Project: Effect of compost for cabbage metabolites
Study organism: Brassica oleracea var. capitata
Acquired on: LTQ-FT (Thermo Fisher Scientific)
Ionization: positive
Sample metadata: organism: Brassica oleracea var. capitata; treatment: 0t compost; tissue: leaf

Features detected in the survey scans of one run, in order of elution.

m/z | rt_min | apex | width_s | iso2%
223.486 | 41.06 | 1.3e4 | 39 | -
555.174 | 41.06 | 1.1e4 | 33 | -
376.021 | 41.09 | 1.0e4 | 51 | -
573.487 | 41.09 | 1.0e4 | 25 | -
359.261 | 41.09 | 9.3e3 | 32 | -
249.206 | 41.14 | 1.4e4 | 47 | -
341.250 | 41.14 | 1.3e4 | 20 | -
304.646 | 41.14 | 9.9e3 | 15 | -
834.521 | 41.17 | 3.7e4 | 394 | -
188.016 | 41.17 | 2.5e4 | 7 | -
541.615 | 41.17 | 1.7e4 | 25 | -
595.471 | 41.17 | 1.7e4 | 28 | -
699.459 | 41.17 | 1.3e4 | 25 | -
812.419 | 41.17 | 1.1e4 | 17 | -
726.376 | 41.17 | 8.9e3 | 25 | -
559.865 | 41.20 | 1.2e4 | 13 | -
718.584 | 41.20 | 9.0e3 | 13 | -
253.086 | 41.22 | 3.0e4 | 12 | -
315.093 | 41.22 | 1.6e4 | 12 | -
540.939 | 41.22 | 1.5e4 | 23 | -
540.928 | 41.22 | 1.1e4 | 39 | -
726.346 | 41.22 | 9.8e3 | 18 | -
391.284 | 41.22 | 9.4e3 | 43 | -
612.288 | 41.22 | 9.0e3 | 18 | -
189.018 | 41.25 | 1.4e4 | 7 | -
779.526 | 41.28 | 1.4e4 | 23 | -
454.279 | 41.28 | 1.3e4 | 7 | -
454.287 | 41.28 | 1.2e4 | 8 | -
811.903 | 41.31 | 1.7e4 | 20 | -
779.502 | 41.31 | 1.7e4 | 32 | -
189.015 | 41.31 | 1.6e4 | 27 | -
540.604 | 41.31 | 1.5e4 | 8 | -
1218.775 | 41.31 | 1.4e4 | 72 | -
1102.620 | 41.31 | 1.2e4 | 124 | -
188.019 | 41.34 | 2.7e4 | 57 | -
383.367 | 41.34 | 2.1e4 | 72 | -
304.643 | 41.34 | 1.7e4 | 13 | -
707.401 | 41.34 | 1.6e4 | 20 | -
1035.593 | 41.34 | 1.1e4 | 17 | -
376.287 | 41.34 | 8.9e3 | 33 | -
541.281 | 41.36 | 4.0e4 | 139 | -
545.944 | 41.36 | 1.4e4 | 13 | -
904.527 | 41.36 | 9.9e3 | 8 | -
1118.793 | 41.36 | 9.0e3 | 25 | -
609.291 | 41.39 | 4.7e4 | 125 | -
339.345 | 41.39 | 1.9e4 | 28 | -
641.270 | 41.39 | 1.7e4 | 23 | -
1219.777 | 41.39 | 9.8e3 | 23 | -
742.437 | 41.42 | 1.8e4 | 13 | -
707.481 | 41.42 | 9.5e3 | 7 | -
694.453 | 41.42 | 8.6e3 | 28 | -
1034.589 | 41.45 | 1.7e4 | 18 | -
309.997 | 41.45 | 1.7e4 | 10 | -
377.047 | 41.45 | 1.4e4 | 20 | -
612.207 | 41.45 | 1.2e4 | 28 | -
1101.736 | 41.45 | 1.2e4 | 15 | -
266.232 | 41.48 | 3.3e4 | 8 | -
308.000 | 41.48 | 2.5e4 | 15 | -
253.086 | 41.50 | 2.5e4 | 15 | -
188.016 | 41.50 | 2.5e4 | 59 | -
352.093 | 41.50 | 2.0e4 | 7 | -
834.478 | 41.50 | 9.0e3 | 12 | -
189.017 | 41.53 | 1.7e4 | 25 | -
812.419 | 41.53 | 1.1e4 | 17 | -
224.185 | 41.53 | 9.1e3 | 17 | -
189.015 | 41.56 | 1.5e4 | 12 | -
304.645 | 41.56 | 1.3e4 | 25 | -
610.211 | 41.59 | 9.5e3 | 85 | -
382.029 | 41.62 | 3.3e4 | 40 | -
339.345 | 41.62 | 2.3e4 | 12 | -
309.997 | 41.62 | 2.1e4 | 17 | -
266.232 | 41.64 | 3.2e4 | 30 | -
338.334 | 41.64 | 1.4e4 | 99 | -
253.086 | 41.67 | 2.5e4 | 8 | -
818.914 | 41.67 | 1.7e4 | 79 | -
715.454 | 41.67 | 1.1e4 | 12 | -
376.020 | 41.67 | 9.5e3 | 8 | -
540.604 | 41.70 | 1.2e4 | 17 | -
739.454 | 41.70 | 1.1e4 | 10 | -
480.157 | 41.73 | 2.0e4 | 69 | -
449.266 | 41.73 | 1.7e4 | 27 | -
341.250 | 41.73 | 1.2e4 | 18 | -
810.436 | 41.78 | 1.5e4 | 98 | -
552.355 | 41.78 | 1.0e4 | 13 | -
810.955 | 41.78 | 9.3e3 | 10 | -
496.332 | 41.81 | 1.4e4 | 8 | -
1219.776 | 41.81 | 1.3e4 | 40 | -
376.022 | 41.81 | 9.5e3 | 22 | -
811.401 | 41.84 | 2.5e4 | 37 | -
189.015 | 41.84 | 1.8e4 | 37 | -
610.305 | 41.84 | 1.1e4 | 135 | -
493.117 | 41.87 | 2.1e4 | 25 | -
376.287 | 41.87 | 1.2e4 | 22 | -
1139.570 | 41.89 | 9.2e3 | 50 | -
1315.732 | 41.89 | 8.6e3 | 12 | -
315.093 | 41.92 | 1.5e4 | 28 | -
584.418 | 41.92 | 1.3e4 | 12 | -
249.206 | 41.95 | 1.5e4 | 27 | -
715.453 | 41.95 | 1.2e4 | 30 | -
377.047 | 41.95 | 9.5e3 | 15 | -
1125.605 | 41.98 | 1.1e4 | 20 | -
382.029 | 42.01 | 3.4e4 | 20 | -
851.548 | 42.01 | 1.9e4 | 10 | -
189.018 | 42.01 | 1.6e4 | 24 | -
709.470 | 42.01 | 1.3e4 | 35 | -
555.175 | 42.01 | 1.1e4 | 20 | -
920.521 | 42.01 | 1.1e4 | 29 | -
726.376 | 42.01 | 9.9e3 | 13 | -
707.481 | 42.01 | 9.3e3 | 50 | -
470.356 | 42.03 | 2.7e4 | 78 | -
693.448 | 42.03 | 2.5e4 | 114 | -
309.997 | 42.03 | 2.2e4 | 18 | -
583.414 | 42.06 | 2.4e4 | 30 | -
695.464 | 42.06 | 2.0e4 | 177 | -
717.469 | 42.09 | 1.7e4 | 44 | -
117.589 | 42.09 | 1.4e4 | 49 | -
236.177 | 42.09 | 1.1e4 | 69 | -
559.865 | 42.09 | 8.9e3 | 23 | -
1119.765 | 42.09 | 8.3e3 | 22 | -
726.345 | 42.12 | 1.5e4 | 15 | -
382.029 | 42.14 | 2.9e4 | 14 | -
389.111 | 42.17 | 1.3e4 | 57 | -
778.558 | 42.17 | 1.3e4 | 7 | -
545.943 | 42.17 | 1.1e4 | 29 | -
381.035 | 42.20 | 3.8e4 | 48 | -
266.232 | 42.20 | 2.8e4 | 24 | -
339.345 | 42.20 | 1.6e4 | 19 | -
223.488 | 42.20 | 1.1e4 | 13 | -
850.544 | 42.23 | 3.7e4 | 152 | -
304.641 | 42.23 | 2.2e4 | 175 | -
562.343 | 42.23 | 1.0e4 | 9 | -
308.000 | 42.26 | 2.8e4 | 24 | -
253.086 | 42.26 | 2.3e4 | 34 | -
1134.746 | 42.26 | 8.7e3 | 15 | -
469.346 | 42.29 | 1.2e4 | 17 | -
480.308 | 42.32 | 2.9e4 | 15 | -
188.019 | 42.32 | 2.4e4 | 29 | -
522.355 | 42.32 | 2.4e4 | 12 | -
327.271 | 42.32 | 1.5e4 | 42 | -
546.277 | 42.32 | 1.4e4 | 12 | -
117.589 | 42.32 | 1.3e4 | 22 | -
541.281 | 42.34 | 3.2e4 | 41 | -
309.997 | 42.34 | 2.4e4 | 7 | -
811.401 | 42.34 | 2.3e4 | 24 | -
235.036 | 42.37 | 1.8e4 | 10 | -
812.419 | 42.37 | 1.2e4 | 44 | -
223.485 | 42.37 | 8.6e3 | 34 | -
726.377 | 42.40 | 1.4e4 | 20 | -
304.646 | 42.40 | 1.2e4 | 35 | -
1124.751 | 42.40 | 9.2e3 | 47 | -
810.956 | 42.40 | 8.5e3 | 27 | -
382.029 | 42.43 | 2.9e4 | 15 | -
610.273 | 42.43 | 1.7e4 | 25 | -
728.365 | 42.43 | 1.5e4 | 20 | -
224.185 | 42.43 | 1.1e4 | 55 | -
725.478 | 42.43 | 9.5e3 | 8 | -
850.524 | 42.43 | 8.8e3 | 15 | -
1102.620 | 42.43 | 8.6e3 | 55 | -
714.442 | 42.46 | 2.7e4 | 15 | -
383.367 | 42.46 | 2.5e4 | 17 | -
308.000 | 42.46 | 2.2e4 | 19 | -
1124.722 | 42.46 | 1.4e4 | 51 | -
189.018 | 42.48 | 1.5e4 | 30 | -
405.448 | 42.48 | 1.0e4 | 22 | -
834.504 | 42.48 | 1.0e4 | 77 | -
708.434 | 42.48 | 9.3e3 | 15 | -
725.494 | 42.51 | 3.1e4 | 116 | -
188.016 | 42.51 | 2.9e4 | 20 | -
309.997 | 42.54 | 2.1e4 | 15 | -
249.206 | 42.54 | 1.7e4 | 21 | -
223.486 | 42.54 | 1.1e4 | 12 | -
779.526 | 42.57 | 9.8e3 | 34 | -
188.019 | 42.60 | 2.8e4 | 24 | -
339.345 | 42.60 | 1.4e4 | 32 | -
198.185 | 42.60 | 1.0e4 | 19 | -
1020.610 | 42.62 | 1.8e4 | 29 | -
559.866 | 42.65 | 1.1e4 | 24 | -
117.590 | 42.65 | 1.1e4 | 16 | -
469.338 | 42.65 | 1.1e4 | 31 | -
810.453 | 42.65 | 8.5e3 | 94 | -
778.523 | 42.68 | 1.7e4 | 21 | -
612.289 | 42.68 | 1.2e4 | 38 | -
561.818 | 42.68 | 1.1e4 | 19 | -
715.454 | 42.68 | 9.6e3 | 14 | -
463.130 | 42.71 | 2.6e4 | 78 | -
188.019 | 42.71 | 2.5e4 | 17 | -
253.086 | 42.71 | 2.2e4 | 22 | -
383.367 | 42.71 | 2.0e4 | 19 | -
835.524 | 42.71 | 1.4e4 | 36 | -
266.232 | 42.74 | 3.1e4 | 22 | -
811.440 | 42.74 | 9.3e3 | 22 | -
382.029 | 42.77 | 2.9e4 | 15 | -
327.271 | 42.77 | 1.9e4 | 77 | -
304.642 | 42.77 | 1.8e4 | 10 | -
573.487 | 42.77 | 1.4e4 | 68 | -
608.267 | 42.77 | 1.2e4 | 17 | -
647.392 | 42.77 | 1.1e4 | 17 | -
1119.766 | 42.77 | 8.6e3 | 36 | -
308.000 | 42.80 | 2.7e4 | 12 | -
469.353 | 42.83 | 4.8e4 | 19 | -
1003.583 | 42.83 | 1.4e4 | 23 | -
782.569 | 42.83 | 1.0e4 | 12 | -
811.903 | 42.86 | 1.4e4 | 56 | -
117.590 | 42.86 | 1.2e4 | 100 | -
1021.613 | 42.86 | 1.1e4 | 14 | -
249.206 | 42.89 | 1.5e4 | 12 | -
1118.763 | 42.89 | 1.3e4 | 51 | -
726.344 | 42.89 | 1.3e4 | 12 | -
117.591 | 42.89 | 1.2e4 | 15 | -
389.111 | 42.89 | 1.1e4 | 12 | -
559.363 | 42.89 | 9.4e3 | 31 | -
522.355 | 42.91 | 3.9e4 | 22 | -
383.367 | 42.91 | 2.1e4 | 12 | -
812.419 | 42.91 | 9.7e3 | 17 | -
556.172 | 42.94 | 1.1e4 | 7 | -
1120.658 | 42.94 | 9.0e3 | 46 | -
382.029 | 42.97 | 2.8e4 | 12 | -
249.205 | 43.00 | 1.2e4 | 14 | -
707.448 | 43.00 | 1.0e4 | 9 | -
813.463 | 43.00 | 9.8e3 | 19 | -
266.232 | 43.03 | 3.0e4 | 19 | -
338.341 | 43.03 | 2.9e4 | 24 | -
730.437 | 43.03 | 2.9e4 | 12 | -
308.000 | 43.03 | 2.6e4 | 21 | -
739.454 | 43.03 | 1.3e4 | 9 | -
699.458 | 43.03 | 1.0e4 | 14 | -
844.506 | 43.06 | 1.4e4 | 10 | -
707.481 | 43.06 | 9.7e3 | 65 | -
696.468 | 43.06 | 9.4e3 | 15 | -
353.732 | 43.06 | 9.3e3 | 15 | -
724.457 | 43.06 | 8.6e3 | 41 | -
834.478 | 43.06 | 8.3e3 | 19 | -
848.501 | 43.09 | 1.3e4 | 9 | -
708.436 | 43.09 | 1.0e4 | 51 | -
746.469 | 43.09 | 8.9e3 | 10 | -
304.647 | 43.09 | 8.5e3 | 16 | -
189.019 | 43.12 | 1.5e4 | 19 | -
469.339 | 43.12 | 8.4e3 | 12 | -
383.367 | 43.14 | 1.7e4 | 22 | -
345.282 | 43.14 | 1.6e4 | 67 | -
541.281 | 43.17 | 4.6e4 | 34 | -
235.185 | 43.17 | 1.1e4 | 48 | -
463.130 | 43.20 | 2.5e4 | 61 | -
117.589 | 43.20 | 1.7e4 | 15 | -
855.501 | 43.20 | 1.3e4 | 8 | -
253.086 | 43.23 | 1.7e4 | 29 | -
1142.655 | 43.23 | 1.3e4 | 12 | -
1125.608 | 43.23 | 1.1e4 | 36 | -
671.464 | 43.23 | 9.8e3 | 65 | -
117.590 | 43.23 | 9.6e3 | 24 | -
308.000 | 43.26 | 3.1e4 | 24 | -
555.174 | 43.26 | 1.6e4 | 31 | -
1219.777 | 43.26 | 9.5e3 | 29 | -
309.997 | 43.28 | 2.6e4 | 15 | -
380.039 | 43.28 | 2.3e4 | 15 | -
540.593 | 43.28 | 1.5e4 | 29 | -
812.418 | 43.28 | 1.5e4 | 14 | -
717.470 | 43.28 | 1.1e4 | 27 | -
621.245 | 43.28 | 8.9e3 | 60 | -
381.035 | 43.31 | 3.9e4 | 12 | -
622.274 | 43.31 | 3.9e4 | 65 | -
739.453 | 43.31 | 1.2e4 | 20 | -
612.289 | 43.31 | 1.0e4 | 15 | -
266.232 | 43.34 | 3.0e4 | 25 | -
694.453 | 43.34 | 1.1e4 | 22 | -
311.994 | 43.34 | 9.7e3 | 14 | -
611.263 | 43.37 | 8.9e3 | 14 | -
189.015 | 43.40 | 1.9e4 | 48 | -
707.432 | 43.40 | 1.8e4 | 303 | -
405.196 | 43.40 | 1.2e4 | 61 | -
647.391 | 43.40 | 1.1e4 | 24 | -
726.344 | 43.40 | 1.1e4 | 24 | -
573.487 | 43.40 | 9.3e3 | 25 | -
188.019 | 43.43 | 2.9e4 | 24 | -
848.501 | 43.43 | 1.6e4 | 12 | -
540.604 | 43.43 | 1.6e4 | 27 | -
709.471 | 43.43 | 1.4e4 | 32 | -
559.363 | 43.43 | 1.4e4 | 55 | -
640.286 | 43.43 | 8.4e3 | 26 | -
651.409 | 43.46 | 9.5e3 | 14 | -
378.018 | 43.46 | 9.3e3 | 15 | -
810.954 | 43.48 | 1.0e4 | 17 | -
469.353 | 43.51 | 4.5e4 | 81 | -
381.035 | 43.51 | 3.9e4 | 19 | -
249.206 | 43.51 | 1.6e4 | 24 | -
304.645 | 43.51 | 9.9e3 | 70 | -
851.547 | 43.54 | 1.5e4 | 19 | -
117.590 | 43.54 | 1.5e4 | 46 | -
623.378 | 43.54 | 1.5e4 | 22 | -
830.527 | 43.54 | 1.4e4 | 8 | -
382.029 | 43.59 | 3.3e4 | 41 | -
188.017 | 43.59 | 2.7e4 | 29 | -
510.355 | 43.59 | 1.6e4 | 7 | -
844.505 | 43.59 | 1.0e4 | 19 | -
561.826 | 43.59 | 8.8e3 | 27 | -
383.367 | 43.62 | 2.1e4 | 31 | -
949.553 | 43.62 | 1.4e4 | 10 | -
304.636 | 43.62 | 1.1e4 | 149 | -
1002.600 | 43.65 | 1.8e4 | 10 | -
707.450 | 43.65 | 1.3e4 | 13 | -
1102.619 | 43.65 | 9.9e3 | 31 | -
377.046 | 43.65 | 9.6e3 | 25 | -
308.000 | 43.68 | 3.1e4 | 17 | -
730.437 | 43.68 | 2.1e4 | 10 | -
541.615 | 43.68 | 1.6e4 | 43 | -
717.470 | 43.68 | 8.5e3 | 11 | -
1124.722 | 43.71 | 1.7e4 | 70 | -
612.289 | 43.71 | 1.1e4 | 16 | -
309.997 | 43.74 | 2.3e4 | 26 | -
341.250 | 43.74 | 1.1e4 | 19 | -
188.021 | 43.77 | 1.2e4 | 21 | -
537.148 | 43.77 | 1.0e4 | 31 | -
683.464 | 43.80 | 2.9e4 | 170 | -
117.589 | 43.80 | 1.5e4 | 55 | -
338.341 | 43.80 | 1.3e4 | 26 | -
307.994 | 43.80 | 9.0e3 | 10 | -
464.130 | 43.80 | 8.9e3 | 21 | -
309.997 | 43.83 | 2.1e4 | 16 | -
188.016 | 43.85 | 2.6e4 | 21 | -
739.454 | 43.85 | 9.5e3 | 21 | -
381.035 | 43.88 | 4.3e4 | 19 | -
932.630 | 43.88 | 1.2e4 | 16 | -
223.489 | 43.88 | 8.7e3 | 15 | -
189.018 | 43.91 | 1.7e4 | 86 | -
610.273 | 43.91 | 1.6e4 | 9 | -
818.412 | 43.91 | 1.5e4 | 36 | -
610.306 | 43.91 | 1.1e4 | 43 | -
327.271 | 43.94 | 2.0e4 | 40 | -
782.569 | 43.94 | 1.7e4 | 102 | -
1218.773 | 43.94 | 1.3e4 | 33 | -
235.165 | 43.94 | 1.1e4 | 50 | -
304.646 | 43.94 | 9.0e3 | 12 | -
382.029 | 43.97 | 3.6e4 | 19 | -
555.174 | 43.97 | 1.5e4 | 34 | -
377.048 | 44.00 | 1.0e4 | 11 | -
556.172 | 44.03 | 1.2e4 | 12 | -
468.441 | 44.06 | 3.1e4 | 9 | -
266.232 | 44.06 | 2.8e4 | 55 | -
345.282 | 44.06 | 1.6e4 | 7 | -
1102.620 | 44.06 | 1.3e4 | 21 | -
609.291 | 44.09 | 4.0e4 | 14 | -
309.997 | 44.09 | 2.4e4 | 17 | -
189.015 | 44.09 | 1.9e4 | 52 | -
1140.583 | 44.09 | 8.8e3 | 35 | -
1495.788 | 44.11 | 2.0e4 | 232 | -
612.289 | 44.11 | 8.5e3 | 19 | -
726.377 | 44.14 | 1.3e4 | 48 | -
707.450 | 44.17 | 1.4e4 | 22 | -
117.589 | 44.17 | 1.4e4 | 34 | -
377.047 | 44.17 | 1.2e4 | 10 | -
540.622 | 44.17 | 9.4e3 | 19 | -
684.467 | 44.20 | 1.7e4 | 84 | -
235.185 | 44.20 | 1.4e4 | 29 | -
855.501 | 44.20 | 1.2e4 | 45 | -
726.343 | 44.20 | 1.0e4 | 26 | -
236.182 | 44.23 | 3.4e4 | 57 | -
714.442 | 44.23 | 2.3e4 | 8 | -
712.427 | 44.23 | 1.6e4 | 10 | -
629.193 | 44.23 | 1.0e4 | 26 | -
189.020 | 44.23 | 8.4e3 | 26 | -
559.340 | 44.25 | 8.8e3 | 19 | -
463.130 | 44.28 | 2.4e4 | 8 | -
188.021 | 44.28 | 1.4e4 | 22 | -
810.938 | 44.28 | 1.3e4 | 21 | -
308.000 | 44.31 | 3.0e4 | 23 | -
493.116 | 44.31 | 2.1e4 | 28 | -
1118.764 | 44.31 | 1.3e4 | 89 | -
694.451 | 44.31 | 1.3e4 | 12 | -
540.939 | 44.31 | 1.3e4 | 14 | -
249.206 | 44.34 | 1.9e4 | 14 | -
719.549 | 44.34 | 1.0e4 | 22 | -
463.130 | 44.37 | 2.5e4 | 12 | -
309.997 | 44.37 | 2.5e4 | 18 | -
1101.765 | 44.37 | 1.0e4 | 45 | -
1118.793 | 44.37 | 9.4e3 | 24 | -
338.342 | 44.37 | 9.3e3 | 15 | -
573.488 | 44.37 | 8.8e3 | 12 | -
1218.774 | 44.40 | 1.8e4 | 19 | -
1119.768 | 44.40 | 1.0e4 | 32 | -
725.473 | 44.40 | 1.0e4 | 16 | -
810.529 | 44.40 | 9.5e3 | 47 | -
189.018 | 44.43 | 1.6e4 | 44 | -
378.017 | 44.43 | 1.1e4 | 19 | -
811.903 | 44.43 | 9.6e3 | 31 | -
1124.722 | 44.46 | 2.1e4 | 44 | -
1119.653 | 44.46 | 1.6e4 | 72 | -
954.509 | 44.46 | 9.5e3 | 25 | -
818.914 | 44.49 | 1.5e4 | 23 | -
304.645 | 44.49 | 1.2e4 | 26 | -
540.604 | 44.49 | 1.1e4 | 14 | -
188.016 | 44.52 | 3.0e4 | 33 | -
726.377 | 44.52 | 1.5e4 | 28 | -
965.546 | 44.52 | 1.4e4 | 18 | -
496.759 | 44.52 | 1.1e4 | 12 | -
188.019 | 44.55 | 2.9e4 | 40 | -
249.206 | 44.55 | 1.4e4 | 39 | -
1123.532 | 44.55 | 8.5e3 | 18 | -
1133.742 | 44.58 | 2.8e4 | 196 | -
223.492 | 44.58 | 1.3e4 | 51 | -
541.281 | 44.60 | 3.5e4 | 19 | -
